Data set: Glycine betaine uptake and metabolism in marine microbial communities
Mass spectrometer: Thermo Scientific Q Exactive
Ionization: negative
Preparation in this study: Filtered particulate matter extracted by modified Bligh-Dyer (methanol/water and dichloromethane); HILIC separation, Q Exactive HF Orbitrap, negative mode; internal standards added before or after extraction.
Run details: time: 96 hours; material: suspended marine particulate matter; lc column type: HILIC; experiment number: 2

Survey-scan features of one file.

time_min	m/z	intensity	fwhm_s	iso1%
14.00	314.8648	3.6e6	14	-
14.02	96.9589	7.4e8	15	0
14.02	97.9583	6.0e6	12	-
14.02	176.9163	1.3e6	14	-
14.02	330.8421	1.2e6	14	-
14.02	292.8953	9.8e5	10	-
14.02	97.2049	9.5e5	9	-
14.02	316.8611	8.6e5	14	-
14.03	195.9265	2.0e6	15	-
14.03	61.0004	1.9e6	42	-
14.05	79.9561	2.8e6	14	-
14.08	216.9092	3.4e6	19	-
14.08	216.8967	1.6e6	19	17
14.11	60.9667	1.6e6	10	-
14.11	96.9085	8.7e5	14	-
14.13	61.0166	1.3e6	22	-
14.14	61.9952	1.2e7	717	-
14.14	60.0079	2.5e6	67	-
14.14	136.9391	2.1e6	24	16
14.17	118.9410	1.5e6	25	-
14.19	60.9833	1.9e6	9	-
14.26	88.9869	2.1e6	15	-
14.27	61.0022	1.0e6	7	-
14.42	61.0005	1.5e6	22	-
14.47	106.0400	6.1e6	6	-
14.47	90.9702	1.2e6	30	-
14.56	96.9590	1.5e6	21	-
14.56	60.9830	1.5e6	12	-
14.66	61.0003	1.6e6	44	-
14.66	60.9840	9.8e5	8	-
14.70	74.9926	1.8e6	85	-
14.77	60.9831	1.5e6	24	-
14.86	106.0399	8.2e6	8	-
14.86	83.0239	2.3e6	8	-
14.86	109.0396	2.2e6	8	-
14.86	91.0290	1.5e6	8	-
14.86	132.0557	1.4e6	9	-
14.86	90.9702	1.4e6	26	-
14.86	68.0130	9.1e5	7	-
14.86	136.0507	8.8e5	8	-
